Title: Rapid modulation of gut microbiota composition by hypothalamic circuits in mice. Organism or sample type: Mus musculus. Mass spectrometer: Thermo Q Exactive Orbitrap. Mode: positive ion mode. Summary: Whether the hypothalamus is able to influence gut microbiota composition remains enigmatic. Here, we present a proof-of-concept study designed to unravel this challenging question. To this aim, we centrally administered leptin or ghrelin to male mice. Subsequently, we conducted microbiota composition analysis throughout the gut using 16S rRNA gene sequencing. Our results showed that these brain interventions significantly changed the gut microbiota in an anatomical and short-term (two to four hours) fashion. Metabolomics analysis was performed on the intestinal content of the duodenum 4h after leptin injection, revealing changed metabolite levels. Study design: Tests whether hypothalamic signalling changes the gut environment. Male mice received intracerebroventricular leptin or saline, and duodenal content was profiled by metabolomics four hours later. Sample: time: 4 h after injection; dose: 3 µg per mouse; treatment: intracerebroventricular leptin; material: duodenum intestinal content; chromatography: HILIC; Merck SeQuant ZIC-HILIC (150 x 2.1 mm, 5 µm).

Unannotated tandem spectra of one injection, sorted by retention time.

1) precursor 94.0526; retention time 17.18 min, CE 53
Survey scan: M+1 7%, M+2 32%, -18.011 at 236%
dominant, above 50% of base peak:
52.0186; 83.6469; 86.2042
major, 15-50%:
51.1981; 54.8512

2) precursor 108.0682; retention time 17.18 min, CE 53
dominant, above 50% of base peak:
63.0000; 66.8851

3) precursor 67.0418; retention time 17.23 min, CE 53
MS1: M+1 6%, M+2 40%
dominant, above 50% of base peak:
51.0819; 53.1733; 56.3081; 57.6555; 59.1065; 64.1382

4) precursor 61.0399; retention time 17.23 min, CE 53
dominant, above 50% of base peak:
61.0399; 61.0845
major, 15-50%:
61.0286

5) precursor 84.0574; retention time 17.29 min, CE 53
dominant, above 50% of base peak:
56.0498
major, 15-50%:
56.2278; 59.7674; 72.7662

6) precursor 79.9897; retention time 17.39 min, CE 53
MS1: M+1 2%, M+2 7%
dominant, above 50% of base peak:
52.0186; 59.2938; 77.1242

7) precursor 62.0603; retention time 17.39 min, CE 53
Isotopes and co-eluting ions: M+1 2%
dominant, above 50% of base peak:
62.0604
minor, 4-15%:
52.8282

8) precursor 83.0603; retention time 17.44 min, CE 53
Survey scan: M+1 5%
dominant, above 50% of base peak:
83.0603
major, 15-50%:
61.1949

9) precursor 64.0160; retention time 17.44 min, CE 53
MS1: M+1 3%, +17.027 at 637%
dominant, above 50% of base peak:
51.8517; 54.5723; 64.0185

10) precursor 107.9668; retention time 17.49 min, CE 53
dominant, above 50% of base peak:
62.9998; 92.0036
major, 15-50%:
52.9666

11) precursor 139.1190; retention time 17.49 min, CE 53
dominant, above 50% of base peak:
92.1103
minor, 4-15%:
65.0389; 78.9908; 104.9209; 121.0416

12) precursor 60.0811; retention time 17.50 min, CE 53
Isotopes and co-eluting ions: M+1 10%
dominant, above 50% of base peak:
60.0811
minor, 4-15%:
60.0447
trace, below 4%:
60.0560

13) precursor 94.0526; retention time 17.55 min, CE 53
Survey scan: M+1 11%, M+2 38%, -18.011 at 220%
dominant, above 50% of base peak:
52.0184; 61.3911; 74.2747; 82.9813; 92.0029
major, 15-50%:
64.7064; 71.5051; 91.3227

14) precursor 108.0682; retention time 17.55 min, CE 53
dominant, above 50% of base peak:
62.9999
major, 15-50%:
90.0083; 92.0006

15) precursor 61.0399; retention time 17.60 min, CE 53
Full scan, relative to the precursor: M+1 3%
dominant, above 50% of base peak:
61.0400
minor, 4-15%:
54.5383

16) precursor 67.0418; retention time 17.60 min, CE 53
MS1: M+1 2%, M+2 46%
dominant, above 50% of base peak:
55.9250; 63.9512; 64.4863

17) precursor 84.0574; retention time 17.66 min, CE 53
dominant, above 50% of base peak:
53.0365; 56.0497; 59.9413; 84.0557

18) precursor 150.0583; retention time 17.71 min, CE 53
dominant, above 50% of base peak:
56.0499; 61.0110; 104.0530
major, 15-50%:
92.0038; 133.0319

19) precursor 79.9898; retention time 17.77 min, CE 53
dominant, above 50% of base peak:
50.1533; 64.5176

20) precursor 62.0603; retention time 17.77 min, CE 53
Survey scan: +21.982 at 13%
dominant, above 50% of base peak:
62.0604
minor, 4-15%:
51.6387; 54.5707; 58.0286

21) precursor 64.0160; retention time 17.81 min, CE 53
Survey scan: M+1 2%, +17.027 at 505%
dominant, above 50% of base peak:
53.0434; 54.3054; 61.8969; 64.0185

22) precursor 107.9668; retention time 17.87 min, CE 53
dominant, above 50% of base peak:
62.9998; 92.0032
major, 15-50%:
56.9489

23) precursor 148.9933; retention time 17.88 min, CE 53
dominant, above 50% of base peak:
60.0005; 104.8888

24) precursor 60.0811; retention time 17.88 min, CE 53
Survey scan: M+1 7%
dominant, above 50% of base peak:
60.0811
minor, 4-15%:
60.0447
trace, below 4%:
60.0559

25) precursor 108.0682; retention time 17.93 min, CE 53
dominant, above 50% of base peak:
54.5090; 57.7033; 63.0000; 68.8673; 95.6651; 100.5084

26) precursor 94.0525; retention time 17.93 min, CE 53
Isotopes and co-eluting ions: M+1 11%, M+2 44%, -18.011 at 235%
dominant, above 50% of base peak:
52.0186; 61.0303; 63.0570; 75.9620; 84.9478; 84.9901; 92.0039

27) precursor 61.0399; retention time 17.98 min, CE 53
dominant, above 50% of base peak:
61.0400
minor, 4-15%:
51.4621

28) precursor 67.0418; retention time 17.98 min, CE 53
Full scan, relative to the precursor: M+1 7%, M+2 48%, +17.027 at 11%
dominant, above 50% of base peak:
66.0340; 67.0293
minor, 4-15%:
66.0310

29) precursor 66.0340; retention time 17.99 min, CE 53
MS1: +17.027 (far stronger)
dominant, above 50% of base peak:
66.0341
trace, below 4%:
51.1969; 53.4743; 61.9845; 63.1396

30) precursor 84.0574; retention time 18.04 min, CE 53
dominant, above 50% of base peak:
56.0497
major, 15-50%:
51.0399

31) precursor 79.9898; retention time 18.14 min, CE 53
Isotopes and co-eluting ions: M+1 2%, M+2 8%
dominant, above 50% of base peak:
56.4804; 56.8727; 58.7316; 66.0911; 71.4685; 76.9719

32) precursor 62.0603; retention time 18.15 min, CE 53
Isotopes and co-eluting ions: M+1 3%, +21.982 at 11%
dominant, above 50% of base peak:
62.0604

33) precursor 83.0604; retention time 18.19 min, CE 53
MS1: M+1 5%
dominant, above 50% of base peak:
83.0606
major, 15-50%:
55.8484

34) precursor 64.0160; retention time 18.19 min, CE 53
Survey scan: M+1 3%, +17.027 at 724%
dominant, above 50% of base peak:
51.5065; 57.9925; 64.0184

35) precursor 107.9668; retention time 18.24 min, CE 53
dominant, above 50% of base peak:
62.9998
major, 15-50%:
65.9174

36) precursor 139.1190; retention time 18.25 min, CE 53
dominant, above 50% of base peak:
92.1104
major, 15-50%:
64.0287; 81.0450; 121.0402
minor, 4-15%:
54.0344

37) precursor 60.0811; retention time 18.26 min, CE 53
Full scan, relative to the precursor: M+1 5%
dominant, above 50% of base peak:
60.0811
minor, 4-15%:
60.0447
trace, below 4%:
60.0559

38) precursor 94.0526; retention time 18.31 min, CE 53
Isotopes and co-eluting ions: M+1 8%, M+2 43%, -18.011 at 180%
dominant, above 50% of base peak:
52.0186; 78.9358; 92.0019
major, 15-50%:
63.0796

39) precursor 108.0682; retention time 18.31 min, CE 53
dominant, above 50% of base peak:
62.9998
major, 15-50%:
92.0040

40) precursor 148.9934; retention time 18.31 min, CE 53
dominant, above 50% of base peak:
92.0038
major, 15-50%:
91.0544; 95.0862; 105.1017

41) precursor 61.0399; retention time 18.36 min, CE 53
dominant, above 50% of base peak:
61.0399
minor, 4-15%:
51.5496; 53.1800; 56.8639; 57.6351

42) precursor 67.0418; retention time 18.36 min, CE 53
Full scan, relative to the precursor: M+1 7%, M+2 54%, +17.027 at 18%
dominant, above 50% of base peak:
50.5438; 54.5417; 60.6600

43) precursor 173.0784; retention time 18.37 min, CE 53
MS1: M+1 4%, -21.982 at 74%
dominant, above 50% of base peak:
86.0965
major, 15-50%:
132.1019
minor, 4-15%:
173.0789

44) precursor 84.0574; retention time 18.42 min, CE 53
dominant, above 50% of base peak:
56.0499
major, 15-50%:
51.0711; 71.9044; 81.0737

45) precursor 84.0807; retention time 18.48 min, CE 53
dominant, above 50% of base peak:
56.0498; 84.0810

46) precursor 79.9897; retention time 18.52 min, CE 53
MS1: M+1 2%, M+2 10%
dominant, above 50% of base peak:
50.0933; 53.0024; 54.6367; 55.3605; 56.9955; 60.8945; 64.7964; 65.5429; 71.7057; 77.6191

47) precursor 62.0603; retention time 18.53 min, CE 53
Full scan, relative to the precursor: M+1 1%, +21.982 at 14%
dominant, above 50% of base peak:
62.0603
minor, 4-15%:
53.7682; 56.0172

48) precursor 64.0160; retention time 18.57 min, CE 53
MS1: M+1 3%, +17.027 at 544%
dominant, above 50% of base peak:
57.4519; 64.0184
major, 15-50%:
57.3379

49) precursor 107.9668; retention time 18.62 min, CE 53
dominant, above 50% of base peak:
62.9999
major, 15-50%:
61.0190

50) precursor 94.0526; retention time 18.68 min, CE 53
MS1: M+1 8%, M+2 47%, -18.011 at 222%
dominant, above 50% of base peak:
52.0186; 58.1207; 75.0606; 76.4611; 92.0035
major, 15-50%:
83.5330

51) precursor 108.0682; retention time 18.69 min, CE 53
dominant, above 50% of base peak:
62.9998
major, 15-50%:
55.9822

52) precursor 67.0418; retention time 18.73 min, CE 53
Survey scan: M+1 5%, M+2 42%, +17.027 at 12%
dominant, above 50% of base peak:
50.2843; 53.3421; 55.1162; 61.1205; 67.0413

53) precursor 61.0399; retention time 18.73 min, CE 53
dominant, above 50% of base peak:
61.0400
minor, 4-15%:
51.2713; 56.0203; 56.9190

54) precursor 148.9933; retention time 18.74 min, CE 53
dominant, above 50% of base peak:
52.5153; 54.1586; 55.9037; 57.9906; 66.2119; 82.3613; 98.6318; 126.1456

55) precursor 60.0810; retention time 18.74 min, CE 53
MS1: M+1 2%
dominant, above 50% of base peak:
60.0811
minor, 4-15%:
60.0447
trace, below 4%:
60.0559

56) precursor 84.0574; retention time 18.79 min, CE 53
dominant, above 50% of base peak:
56.0498
major, 15-50%:
55.8924; 66.0882

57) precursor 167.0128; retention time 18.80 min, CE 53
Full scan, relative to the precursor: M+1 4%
dominant, above 50% of base peak:
92.0026; 121.0844
major, 15-50%:
93.0627; 104.0575; 126.9865; 128.0580

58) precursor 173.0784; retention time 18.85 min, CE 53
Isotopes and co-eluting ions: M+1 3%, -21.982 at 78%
dominant, above 50% of base peak:
86.0965
major, 15-50%:
132.1021
minor, 4-15%:
69.0699; 173.0789

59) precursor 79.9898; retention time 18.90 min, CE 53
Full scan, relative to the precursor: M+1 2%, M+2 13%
dominant, above 50% of base peak:
54.2934; 56.8576; 73.9889; 74.6674

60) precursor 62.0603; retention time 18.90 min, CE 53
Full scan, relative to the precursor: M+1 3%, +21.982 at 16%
dominant, above 50% of base peak:
62.0604
minor, 4-15%:
51.3915; 57.9584
